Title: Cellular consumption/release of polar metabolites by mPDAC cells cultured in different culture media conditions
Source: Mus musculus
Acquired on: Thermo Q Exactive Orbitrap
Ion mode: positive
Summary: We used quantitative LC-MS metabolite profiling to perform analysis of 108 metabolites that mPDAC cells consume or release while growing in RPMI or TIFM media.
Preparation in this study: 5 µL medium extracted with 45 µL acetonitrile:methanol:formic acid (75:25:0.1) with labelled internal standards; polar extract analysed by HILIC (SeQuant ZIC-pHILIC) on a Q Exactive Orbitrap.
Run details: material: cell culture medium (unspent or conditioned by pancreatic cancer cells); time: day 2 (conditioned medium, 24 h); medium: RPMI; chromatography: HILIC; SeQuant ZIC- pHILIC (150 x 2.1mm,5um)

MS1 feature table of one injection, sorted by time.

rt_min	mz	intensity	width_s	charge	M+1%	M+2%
8.86	198.191	6.1e4	11	-	-	-
8.86	203.103	6.0e4	34	-	-	-
8.86	192.144	5.2e4	11	-	-	-
8.86	950.822	5.2e4	13	-	-	-
8.88	231.146	6.1e5	11	1	8	-
8.88	136.043	2.5e5	42	-	-	-
8.88	150.634	1.2e5	11	-	-	-
8.88	147.077	9.1e4	16	-	-	-
8.88	197.151	8.1e4	22	-	-	-
8.88	291.119	6.4e4	22	-	-	-
8.88	159.544	5.3e4	20	-	-	-
8.88	141.066	4.8e4	30	-	-	-
8.90	283.141	2.2e5	13	1	17	-
8.90	263.136	1.2e5	11	-	-	-
8.90	204.087	9.6e4	12	-	-	-
8.90	950.934	6.6e4	24	-	-	-
8.92	357.135	1.5e5	11	-	-	-
8.92	212.114	1.2e5	10	-	-	-
8.92	253.079	9.9e4	13	-	-	-
8.94	262.145	8.3e4	54	-	-	-
8.94	80.948	7.6e4	13	-	-	-
8.96	309.130	6.0e5	13	1	14	-
8.96	320.167	5.5e5	13	-	-	-
8.96	205.069	1.5e5	12	-	-	-
8.98	280.166	1.7e5	56	-	-	-
8.98	724.976	7.2e4	7	-	-	-
8.98	337.135	6.0e4	13	-	-	-
8.98	319.163	5.2e4	8	-	-	-
8.98	185.056	4.8e4	11	-	-	-
9.00	687.203	2.1e5	17	-	-	-
9.00	301.151	9.6e4	17	-	-	-
9.00	722.979	7.6e4	8	-	-	-
9.00	720.982	6.9e4	7	-	-	-
9.00	198.011	6.0e4	20	-	-	-
9.02	718.023	2.5e5	18	-	-	-
9.02	720.020	2.2e5	18	-	-	-
9.02	716.026	2.1e5	18	-	-	-
9.02	722.017	1.3e5	8	-	-	-
9.02	130.098	9.1e4	49	-	-	-
9.02	376.898	7.8e4	13	-	-	-
9.02	265.159	4.6e4	13	-	-	-
9.06	264.109	6.6e5	20	1	11	-
9.06	246.098	9.7e4	21	-	-	-
9.08	313.984	7.5e4	11	-	-	-
9.08	605.064	5.2e4	11	-	-	-
9.10	340.048	1.0e5	12	-	-	-
9.10	497.060	5.0e4	10	-	-	-
9.12	353.234	1.3e5	14	-	-	-
9.12	721.056	1.1e5	13	-	-	-
9.12	552.061	1.1e5	11	-	-	-
9.12	444.057	7.1e4	11	-	-	-
9.12	336.054	7.0e4	12	-	-	-
9.12	501.054	5.3e4	12	-	-	-
9.12	79.451	4.8e4	10	-	-	-
9.14	709.074	6.5e5	14	1	9	-
9.14	707.076	1.7e5	12	-	-	-
9.14	873.076	1.2e5	10	1	74	91
9.14	872.077	7.9e4	10	-	-	-
9.14	226.069	7.5e4	13	-	-	-
9.14	499.057	6.6e4	12	-	-	-
9.14	79.229	6.4e4	13	-	-	-
9.14	553.061	6.4e4	10	-	-	-
9.14	871.078	6.1e4	11	-	-	-
9.14	607.061	5.7e4	8	-	-	-
9.14	179.041	5.6e4	10	-	-	-
9.14	79.007	5.1e4	8	-	-	-
9.14	551.063	4.9e4	11	-	-	-
9.16	338.051	1.1e5	12	-	-	-
9.16	446.054	7.5e4	13	-	-	-
9.16	177.044	6.5e4	11	-	-	-
9.16	285.048	5.3e4	11	-	-	-
9.16	343.006	4.8e4	13	-	-	-
9.18	554.058	8.1e4	12	1	52	-
9.20	171.077	8.4e4	19	-	-	-
9.22	179.104	1.3e5	9	-	-	-
9.22	714.029	1.2e5	18	-	-	-
9.22	422.104	9.4e4	7	-	-	-
9.24	247.141	4.5e5	19	1	13	-
9.24	136.079	4.2e5	9	-	-	-
9.24	212.114	4.2e5	8	-	-	-
9.24	227.125	3.7e5	12	-	-	-
9.24	171.070	3.2e5	11	-	-	-
9.24	271.143	1.6e5	7	-	-	-
9.24	310.311	1.1e5	13	-	-	-
9.24	135.067	1.1e5	14	-	-	-
9.24	196.081	6.6e4	5	-	-	-
9.26	278.124	5.5e5	20	-	-	-
9.26	301.075	4.6e5	35	-	-	-
9.26	300.120	2.7e5	8	-	-	-
9.26	285.169	2.3e5	11	-	-	-
9.26	212.085	2.1e5	12	-	-	-
9.26	245.083	1.3e5	9	-	-	-
9.26	139.087	1.3e5	7	-	-	-
9.26	380.049	1.3e5	14	-	-	-
9.26	204.057	1.3e5	11	-	-	-
9.26	347.213	1.2e5	9	-	-	-
9.26	209.073	1.2e5	8	-	-	-
9.26	235.081	1.2e5	9	-	-	-
9.26	189.124	9.7e4	6	-	-	-
9.26	193.095	9.0e4	5	-	-	-
9.26	226.108	8.7e4	7	-	-	-
9.26	250.100	7.9e4	8	-	-	-
9.28	131.091	6.4e5	15	-	-	-
9.28	147.115	5.3e5	16	-	-	-
9.28	355.369	3.8e5	37	-	-	-
9.28	254.116	2.4e5	9	-	-	-
9.28	236.105	2.1e5	7	-	-	-
9.28	238.119	1.3e5	6	-	-	-
9.28	490.122	9.9e4	5	-	-	-
9.28	236.073	7.1e4	5	-	-	-
9.30	304.047	2.1e5	13	-	-	-
9.30	149.115	1.8e5	12	-	-	-
9.30	310.171	1.8e5	6	-	-	-
9.30	244.191	1.5e5	11	-	-	-
9.30	307.114	1.4e5	11	-	-	-
9.30	137.089	9.8e4	6	-	-	-
9.30	168.069	9.6e4	6	-	-	-
9.30	188.444	6.5e4	7	-	-	-
9.32	156.066	5.2e5	13	-	-	-
9.32	82.053	3.9e5	5	-	-	-
9.32	268.104	2.3e5	13	-	-	-
9.32	358.198	1.9e5	12	-	-	-
9.32	331.154	1.9e5	12	-	-	-
9.32	86.066	1.7e5	5	-	-	-
9.32	523.469	1.5e5	6	-	-	-
9.32	295.114	1.3e5	11	-	-	-
9.32	494.081	1.3e5	11	-	-	-
9.32	308.116	1.2e5	11	-	-	-
9.32	129.104	9.0e4	8	-	-	-
9.32	213.160	8.1e4	7	-	-	-
9.34	264.054	5.4e5	24	-	-	-
9.34	156.128	2.0e5	8	-	-	-
9.34	106.069	2.0e5	13	-	-	-
9.34	391.285	1.9e5	17	-	-	-
9.34	164.030	1.7e5	13	-	-	-
9.34	215.095	1.6e5	27	-	-	-
9.34	384.008	1.5e5	12	-	-	-
9.34	256.783	1.0e5	6	-	-	-
9.34	318.971	9.8e4	9	-	-	-
9.34	188.469	9.6e4	5	-	-	-
9.34	84.064	9.4e4	11	-	-	-
9.36	156.063	3.9e5	6	-	-	-
9.36	156.090	3.7e5	12	-	-	-
9.36	132.102	3.1e5	26	-	-	-
9.36	212.106	2.6e5	14	-	-	-
9.36	200.041	2.0e5	11	-	-	-
9.36	335.057	2.0e5	5	-	-	-
9.36	176.092	1.9e5	9	-	-	-
9.36	201.137	1.8e5	11	-	-	-
9.36	464.197	1.6e5	7	-	-	-
9.36	77.070	1.4e5	14	-	-	-
9.36	198.044	1.4e5	5	-	-	-
9.36	85.058	1.3e5	13	-	-	-
9.36	165.105	1.2e5	12	-	-	-
9.36	123.056	1.1e5	12	-	-	-
9.36	165.626	1.0e5	7	-	-	-
9.36	320.608	9.5e4	8	-	-	-
9.36	276.145	8.0e4	12	-	-	-
9.38	184.079	4.4e5	13	-	-	-
9.38	315.159	2.1e5	12	-	-	-
9.38	80.948	1.9e5	28	-	-	-
9.38	121.063	1.9e5	11	-	-	-
9.38	123.076	1.9e5	9	-	-	-
9.38	139.051	1.8e5	9	-	-	-
9.38	424.001	1.8e5	7	-	-	-
9.38	303.074	1.6e5	15	-	-	-
9.38	437.018	1.5e5	6	-	-	-
9.38	259.141	1.4e5	9	-	-	-
9.38	329.009	1.3e5	8	-	-	-
9.38	306.182	1.1e5	9	-	-	-
9.38	98.792	1.1e5	9	-	-	-
9.38	81.207	8.9e4	8	-	-	-
9.40	105.074	4.8e5	33	-	-	-
9.40	248.124	2.5e5	12	-	-	-
9.40	86.066	2.0e5	13	-	-	-
9.40	252.145	1.6e5	13	-	-	-
9.40	74.222	1.1e5	12	-	-	-
9.40	115.948	9.5e4	7	-	-	-
9.42	82.053	5.4e5	8	-	-	-
9.42	164.102	3.0e5	21	-	-	-
9.42	364.986	2.1e5	28	-	-	-
9.42	136.043	1.9e5	13	-	-	-
9.42	234.055	1.7e5	11	-	-	-
9.44	156.054	4.1e5	9	-	-	-
9.44	181.100	3.0e5	11	-	-	-
9.44	341.002	1.7e5	9	-	-	-
9.44	188.481	1.6e5	6	-	-	-
9.44	85.176	1.1e5	11	-	-	-
9.44	74.540	8.9e4	9	-	-	-
9.46	320.167	5.5e5	18	-	-	-
9.46	344.115	4.8e5	9	-	-	-
9.46	156.098	4.0e5	9	-	-	-
9.46	323.154	3.3e5	12	-	-	-
9.46	300.169	2.4e5	15	-	-	-
9.46	350.413	2.1e5	12	-	-	-
9.46	167.032	1.6e5	9	-	-	-
9.46	159.540	1.6e5	18	-	-	-
9.46	106.000	1.5e5	9	-	-	-
9.46	138.067	1.5e5	11	-	-	-
9.48	156.057	5.3e5	15	-	-	-
